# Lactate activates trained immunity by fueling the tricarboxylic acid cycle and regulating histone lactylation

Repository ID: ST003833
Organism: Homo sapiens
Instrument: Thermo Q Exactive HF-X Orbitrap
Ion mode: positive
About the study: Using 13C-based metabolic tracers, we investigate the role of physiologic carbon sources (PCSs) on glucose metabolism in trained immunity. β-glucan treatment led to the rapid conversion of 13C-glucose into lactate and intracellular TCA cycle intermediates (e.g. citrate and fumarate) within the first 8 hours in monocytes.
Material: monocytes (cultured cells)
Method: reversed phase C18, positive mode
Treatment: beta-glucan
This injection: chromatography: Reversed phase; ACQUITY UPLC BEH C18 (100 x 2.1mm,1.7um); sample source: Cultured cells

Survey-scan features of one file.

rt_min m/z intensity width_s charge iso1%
10.18 403.3397 1.4e5 8 - -
10.18 435.3465 6.9e4 8 - -
10.18 620.5604 6.4e4 11 1 40
10.18 394.2243 5.9e4 6 - -
10.18 624.6281 5.2e4 8 - -
10.18 453.7955 4.7e4 8 - -
10.18 537.3756 4.3e4 6 - -
10.18 411.3978 3.6e4 11 - -
10.18 413.3407 2.1e4 11 - -
10.18 457.7642 2.0e4 8 - -
10.18 441.2894 1.3e4 21 - -
10.18 482.4190 9.9e3 17 - -
10.21 391.2138 1.6e5 6 - -
10.21 446.7429 1.4e5 9 2 62
10.21 423.3078 1.4e5 9 - -
10.21 478.3292 1.2e5 9 1 25
10.21 570.4571 9.0e4 51 1 38
10.21 633.4848 8.8e4 9 1 43
10.21 393.2093 8.2e4 9 - -
10.21 500.8104 7.4e4 6 2 67
10.21 441.7650 5.3e4 7 - -
10.21 433.2979 5.0e4 9 2 58
10.21 645.4859 4.9e4 11 - -
10.21 419.3728 4.2e4 7 - -
10.21 399.3464 4.2e4 19 - -
10.21 455.7483 3.9e4 9 - -
10.21 483.4085 3.8e4 31 - -
10.21 454.7402 3.7e4 18 - -
10.21 548.2754 3.3e4 15 - -
10.21 441.3721 3.3e4 11 - -
10.21 527.4345 3.1e4 51 - -
10.21 432.2796 2.9e4 70 - -
10.21 434.2977 2.6e4 8 - -
10.21 637.4816 2.5e4 31 - -
10.21 425.3113 2.4e4 9 - -
10.21 451.7790 2.1e4 21 - -
10.21 513.4194 2.0e4 41 - -
10.21 425.2141 1.9e4 43 - -
10.21 592.2646 1.8e4 43 - -
10.21 403.1382 1.7e4 49 - -
10.21 451.2063 1.5e4 58 - -
10.21 467.7484 1.5e4 9 - -
10.21 601.4712 1.4e4 20 - -
10.21 564.3583 1.4e4 36 - -
10.24 524.2989 1.7e5 9 1 23
10.24 411.3444 1.3e5 7 - -
10.24 397.3287 1.2e5 7 - -
10.24 415.3565 1.2e5 7 - -
10.24 611.5396 8.3e4 11 - -
10.24 582.2072 7.9e4 7 - -
10.24 438.7565 7.5e4 9 2 59
10.24 441.7400 5.2e4 9 2 53
10.24 442.7590 5.0e4 6 - -
10.24 434.7426 4.1e4 13 - -
10.24 546.2813 3.8e4 9 - -
10.24 452.7874 3.6e4 13 2 45
10.24 414.7800 3.3e4 11 2 75
10.24 430.7677 3.1e4 7 - -
10.24 446.2446 3.0e4 7 - -
10.24 438.7271 2.7e4 7 - -
10.24 468.7559 2.6e4 11 - -
10.24 449.7375 2.1e4 7 - -
10.24 464.3730 2.0e4 13 - -
10.24 434.7789 1.8e4 17 - -
10.24 391.2013 1.3e4 58 - -
10.27 566.3215 1.4e5 7 1 33
10.27 542.3221 1.3e5 9 - -
10.27 428.2664 9.2e4 7 - -
10.27 437.3233 8.8e4 7 - -
10.27 421.3285 7.3e4 11 - -
10.27 629.4774 5.4e4 11 - -
10.27 417.3339 4.6e4 13 - -
10.27 431.3512 4.5e4 47 1 28
10.27 430.2611 3.2e4 7 - -
10.27 403.3177 3.2e4 13 - -
10.27 532.5452 2.5e4 7 - -
10.27 649.4477 2.2e4 7 - -
10.27 549.4857 2.0e4 7 - -
10.27 415.2549 2.0e4 15 - -
10.27 493.3135 1.9e4 17 - -
10.27 426.7923 1.7e4 11 - -
10.27 455.3492 1.7e4 13 - -
10.27 457.2566 1.3e4 17 - -
10.27 597.4485 1.3e4 15 - -
10.30 441.2969 1.5e5 7 1 30
10.30 399.3253 1.2e5 5 - -
10.30 465.3697 1.1e5 7 1 39
10.30 574.3135 9.6e4 9 1 26
10.30 644.4258 9.1e4 9 - -
10.30 425.3772 7.1e4 9 - -
10.30 429.0880 6.6e4 9 - -
10.30 429.2398 5.3e4 16 - -
10.30 575.5009 5.0e4 11 1 37
10.30 641.5544 3.7e4 11 - -
10.30 540.2721 3.3e4 9 - -
10.30 649.5155 2.7e4 7 - -
10.30 405.2609 2.6e4 17 - -
10.30 501.3561 2.5e4 9 - -
10.30 453.3334 2.2e4 13 - -
10.30 596.2956 1.9e4 7 - -
10.30 639.4591 1.7e4 11 - -
10.30 599.4657 1.6e4 11 - -
10.30 407.3503 1.5e4 13 - -
10.33 433.2638 1.6e5 6 1 25
10.33 410.2358 1.0e5 7 - -
10.33 566.4175 7.0e4 9 - -
10.33 442.2633 4.1e4 15 - -
10.33 593.4391 3.0e4 7 - -
10.33 443.3875 2.0e4 11 - -
10.33 550.6285 1.7e4 17 - -
10.37 593.5978 1.4e5 7 - -
10.37 440.2661 1.1e5 11 - -
10.37 621.4869 4.1e4 7 1 48
10.37 592.4333 3.8e4 9 - -
10.37 488.3944 3.4e4 13 - -
10.37 637.5551 3.0e4 8 - -
10.37 521.4927 2.7e4 11 - -
10.37 535.5085 2.5e4 11 - -
10.37 437.3612 2.3e4 15 - -
10.37 643.4943 2.0e4 9 - -
10.37 505.3888 1.6e4 8 - -
10.40 435.3441 1.6e5 7 - -
10.40 404.3520 1.3e5 6 - -
10.40 429.7398 1.2e5 6 2 54
10.40 413.3620 9.7e4 5 - -
10.40 430.7587 9.3e4 18 2 54
10.40 418.2830 8.0e4 7 2 58
10.40 647.5022 7.8e4 8 1 45
10.40 613.5701 7.1e4 12 1 54
10.40 395.3512 6.5e4 7 - -
10.40 596.5611 6.5e4 11 1 39
10.40 393.2300 5.8e4 11 - -
10.40 402.7801 5.0e4 5 2 47
10.40 645.4271 4.3e4 11 - -
10.40 560.4047 4.0e4 6 - -
10.40 439.7454 3.3e4 18 - -
10.40 647.4849 3.1e4 12 1 53
10.40 623.4460 3.1e4 11 - -
10.40 642.5299 2.9e4 7 - -
10.40 421.7242 2.1e4 6 - -
10.40 584.3265 1.0e4 35 - -
10.40 455.3130 1.0e4 8 - -
10.40 428.7424 9.1e3 15 - -
10.43 587.5395 8.1e4 10 1 47
10.43 564.4383 7.3e4 6 1 39
10.43 397.3459 4.5e4 16 1 37
10.43 436.7582 2.3e4 6 - -
10.43 446.2362 1.3e4 13 - -
10.43 559.5190 1.1e4 14 - -
10.43 608.5976 9.9e3 6 - -
10.46 605.5510 1.2e5 10 1 44
10.46 469.3649 1.1e5 8 1 33
10.46 405.3470 2.8e4 5 - -
10.46 395.3878 1.6e4 8 - -
10.46 620.2567 1.5e4 4 - -
10.46 586.4206 1.5e4 5 - -
10.46 629.5375 1.4e4 10 - -
10.46 435.3812 1.3e4 11 - -
10.46 609.4864 1.3e4 14 - -
10.46 590.5868 1.1e4 4 - -
10.47 467.3856 9.5e4 5 - -
10.47 476.4095 7.7e4 6 - -
10.47 427.3566 7.0e4 6 1 31
10.47 462.4302 6.1e4 5 - -
10.47 508.4359 6.0e4 6 1 37
10.47 427.3929 3.9e4 5 1 32
10.47 437.7376 3.7e4 6 2 62
10.47 481.3651 3.2e4 3 - -
10.47 431.7485 3.0e4 6 2 45
10.47 429.7509 2.8e4 4 - -
10.47 477.3936 2.7e4 6 - -
10.47 417.3721 2.6e4 6 - -
10.47 439.7350 2.4e4 6 2 51
10.47 645.4692 2.1e4 8 - -
10.47 501.3335 1.9e4 4 - -
10.47 410.7775 1.6e4 4 - -
10.47 467.3491 1.3e4 4 - -
10.47 443.7672 1.2e4 14 - -
10.47 630.5787 1.1e4 4 - -
10.47 533.4200 9.9e3 8 - -
10.47 460.7694 9.8e3 4 - -
10.48 615.4980 5.0e4 5 - -
10.48 419.2912 3.0e4 8 - -
10.48 524.2775 2.8e4 8 - -
10.48 461.3604 2.3e4 5 - -
10.48 435.3230 1.5e4 9 - -
10.48 431.7661 1.5e4 16 - -
10.48 401.7378 1.0e4 14 - -
10.48 398.3626 9.6e3 12 - -
10.50 443.3187 1.2e5 5 - -
10.50 460.3452 1.2e5 5 - -
10.50 602.4156 1.1e5 6 1 32
10.50 465.3005 7.9e4 5 - -
10.50 460.7584 7.1e4 7 2 50
10.50 622.5761 6.7e4 12 1 40
10.50 437.7484 6.2e4 18 2 41
10.50 460.4145 5.9e4 6 1 41
10.50 452.7721 4.6e4 7 2 56
10.50 455.7805 3.9e4 9 - -
10.50 461.2349 3.5e4 6 - -
10.50 462.2492 3.4e4 6 - -
10.50 418.7589 3.0e4 13 2 55
10.50 413.7374 2.6e4 10 2 49
10.50 626.1781 2.4e4 7 - -
10.50 444.7829 2.2e4 9 - -
10.50 635.5968 2.1e4 10 - -
10.50 422.7614 2.0e4 10 - -
10.50 460.2603 1.9e4 9 - -
10.50 450.7452 1.7e4 12 - -
10.50 405.7507 1.6e4 6 - -
10.50 422.7431 1.4e4 15 - -
10.50 426.7452 1.4e4 11 - -
10.50 413.7268 1.4e4 7 - -
10.50 459.7505 1.3e4 7 - -
10.50 625.4812 1.3e4 7 - -
10.50 599.4280 1.3e4 10 - -
10.50 488.4457 1.2e4 11 - -
10.50 430.7479 1.1e4 11 - -
10.50 559.4718 9.5e3 11 - -
10.50 431.2086 9.4e3 11 - -
10.53 423.3441 1.2e5 9 1 25
10.53 628.4306 6.3e4 7 - -
10.53 401.3619 6.0e4 7 - -
10.53 448.7582 3.9e4 9 2 49
10.53 440.7720 3.7e4 9 - -
10.53 473.3597 2.5e4 6 - -
10.53 547.5084 1.6e4 18 - -
10.53 433.2840 1.3e4 11 - -
10.53 638.6030 1.2e4 6 - -
10.53 565.5183 1.1e4 7 - -
10.53 444.2829 9.8e3 8 - -
10.53 433.3662 9.4e3 11 - -
10.53 617.5844 9.2e3 7 - -
10.57 403.3565 8.8e4 6 - -
10.57 491.1990 7.4e4 6 - -
10.57 451.3542 5.3e4 6 1 39
10.57 420.3831 3.4e4 4 - -
10.57 422.7701 1.8e4 19 - -
10.60 427.3775 1.2e5 6 - -
10.60 449.3597 1.0e5 6 - -
10.60 427.2507 4.4e4 6 - -
10.60 431.3876 3.6e4 6 - -
10.60 437.3384 3.2e4 8 1 35
10.60 450.4300 3.0e4 12 - -
10.60 405.3718 2.8e4 4 - -
10.60 422.3988 2.2e4 7 - -
10.60 445.7347 2.2e4 31 - -
10.60 613.4813 1.8e4 11 - -
10.60 472.4123 1.7e4 9 - -
10.60 391.3563 9.9e3 20 - -
10.61 419.3492 1.5e5 7 - -
10.61 526.3139 1.0e5 7 1 28
10.61 637.3494 7.7e4 7 1 39
10.61 406.3674 7.1e4 12 1 29
10.61 465.3699 3.7e4 7 - -
10.61 548.2959 3.1e4 7 - -
10.61 443.7809 2.2e4 11 - -
10.61 610.5767 1.7e4 46 1 34
10.61 467.2786 1.6e4 14 - -
10.61 564.5539 1.5e4 32 - -
10.61 479.3709 1.5e4 7 - -
10.61 454.3735 1.2e4 7 - -
10.61 643.6005 1.1e4 13 - -
10.61 499.1209 9.2e3 27 - -
10.63 609.4262 1.6e5 4 1 33
10.63 571.3964 1.1e5 5 1 35
10.63 629.5498 1.0e5 11 1 45
10.63 587.4450 7.7e4 4 - -
10.63 447.3463 6.5e4 6 1 25
10.63 469.3287 3.7e4 5 - -
10.63 425.3771 2.8e4 7 - -
10.63 399.2537 2.1e4 13 - -
10.63 589.5179 1.8e4 16 - -
10.63 492.4046 1.6e4 7 - -
10.63 601.4431 1.6e4 15 - -
10.63 476.4458 1.4e4 11 - -
10.63 611.5384 1.2e4 7 - -
10.63 537.5352 1.1e4 34 - -
10.63 437.2357 1.1e4 16 - -
10.63 406.7576 9.3e3 9 - -
10.66 649.5181 6.6e4 7 - -
10.66 647.5597 4.5e4 8 1 41
10.66 422.7320 3.0e4 9 - -
10.66 597.4123 3.0e4 6 - -
10.66 423.7513 2.5e4 8 2 44
10.66 505.3866 2.0e4 6 - -
10.66 649.4478 1.8e4 3 - -
10.68 635.4418 1.1e5 4 1 36
10.68 443.7554 7.2e4 9 2 55
10.68 631.4906 7.1e4 7 1 36
10.68 613.4599 6.8e4 4 - -
10.68 591.4979 5.7e4 5 - -
10.68 449.3022 4.8e4 20 1 27
10.68 424.2632 3.9e4 4 - -
10.68 616.4302 3.3e4 6 - -
10.68 411.2551 3.0e4 4 - -
10.68 420.2686 2.5e4 4 2 45
10.68 625.5185 2.4e4 11 1 45
10.68 561.4487 2.2e4 4 - -
10.68 434.2698 1.9e4 7 - -
10.68 575.4655 1.7e4 6 - -
10.68 592.5381 1.6e4 28 - -
10.68 443.2583 1.5e4 14 - -
10.68 419.7554 1.4e4 4 - -
10.68 414.7455 1.1e4 17 - -
10.69 416.4094 1.6e5 4 - -
10.69 411.4304 1.6e5 4 1 26
10.69 392.2476 1.1e5 4 - -
10.69 436.2711 9.6e4 4 - -
10.69 485.3387 9.4e4 4 - -
10.69 630.5785 9.1e4 9 1 46
10.69 397.2404 7.7e4 4 - -
10.69 590.5866 7.2e4 9 1 45
10.69 594.4490 7.2e4 6 1 42
10.69 608.5974 6.7e4 7 1 42
10.69 444.7744 6.7e4 9 2 53
10.69 451.2765 6.3e4 4 - -
10.69 482.3135 6.1e4 4 - -
10.69 461.2319 6.0e4 6 - -
10.69 647.6441 4.3e4 4 - -
10.69 445.2592 4.1e4 7 - -
10.69 416.7957 3.6e4 6 2 47
10.69 390.3613 3.3e4 4 - -
10.69 404.3285 3.2e4 4 - -
10.69 463.2324 3.0e4 4 - -
10.69 489.2949 2.9e4 18 1 23
10.69 519.2645 2.7e4 4 - -
10.69 516.4259 2.6e4 6 - -
10.69 639.4971 2.0e4 20 - -
10.69 529.2195 1.9e4 4 - -
10.69 627.4576 1.8e4 7 - -
10.69 513.2476 1.6e4 4 - -
10.69 605.5119 1.5e4 11 - -
10.69 427.7809 1.2e4 7 2 84
10.69 454.4610 9.9e3 5 - -
10.69 410.7319 9.1e3 6 - -
10.72 610.3340 2.6e4 8 1 33
10.72 438.2474 1.1e4 7 - -
10.72 591.2622 1.1e4 10 - -
10.72 402.3440 1.0e4 6 - -
10.72 624.3499 9.6e3 8 - -
10.73 397.3671 1.4e5 5 1 26
10.73 563.2270 9.7e4 3 - -
10.73 617.5127 6.1e4 6 1 38
10.73 619.2896 5.2e4 5 - -
10.73 432.2982 3.8e4 9 2 48
10.73 438.7446 3.5e4 7 2 61
10.73 418.4038 2.9e4 6 - -
10.73 432.7743 2.5e4 14 2 60
10.73 494.2214 1.9e4 10 - -
10.73 422.7434 1.8e4 6 - -
10.73 413.3408 1.7e4 4 - -
10.73 453.7607 1.4e4 13 2 66
10.73 435.3228 1.4e4 4 - -
10.73 423.2719 1.3e4 26 - -
10.73 404.7960 1.2e4 5 - -
10.73 432.7561 1.1e4 13 - -
10.73 436.7855 1.1e4 16 - -
10.73 577.4436 1.0e4 12 - -
10.76 431.7551 2.5e4 12 2 49
10.76 423.3231 2.5e4 18 1 40
10.76 641.5131 1.8e4 26 1 33
10.76 406.4039 1.6e4 7 - -
10.76 576.4968 1.5e4 10 - -
10.76 597.4482 1.4e4 14 1 56
10.78 441.3935 7.8e4 4 1 29
10.78 416.3883 5.1e4 6 1 29
10.78 423.3828 4.9e4 5 1 30
10.78 447.3818 4.5e4 7 - -
10.78 419.2604 4.2e4 4 - -
10.78 566.4539 3.9e4 8 1 31
10.78 628.5504 2.9e4 7 - -
10.78 443.7665 2.8e4 6 2 54
10.78 421.2607 2.6e4 4 - -
10.78 460.7582 2.4e4 10 - -
10.78 619.5438 2.2e4 15 - -
10.78 452.7718 2.0e4 8 - -
10.78 631.4328 1.9e4 4 - -
10.78 435.7775 1.7e4 4 2 60
10.78 446.7754 1.6e4 6 - -
10.78 467.3489 1.6e4 5 - -
10.78 403.2865 1.4e4 6 - -
10.78 592.4921 1.2e4 7 - -
10.78 451.2550 1.1e4 4 - -
10.78 549.4673 1.0e4 8 - -
10.78 419.7668 9.5e3 7 - -
10.79 585.4123 7.2e4 5 1 38
10.79 605.4172 2.9e4 8 1 39
10.79 589.4816 1.9e4 13 1 35
10.79 424.7933 1.3e4 5 - -
10.80 439.3543 1.4e5 5 1 35
10.80 444.4196 1.2e5 5 1 35
10.80 531.4074 6.8e4 5 1 34
10.80 569.3841 6.8e4 6 1 31
10.80 553.3899 5.8e4 5 1 36
10.80 564.4288 4.2e4 4 - -
10.80 451.7529 4.1e4 8 2 53
10.80 429.7510 2.8e4 5 2 55
10.80 425.7374 1.6e4 5 - -
10.82 645.4867 1.5e5 5 1 41
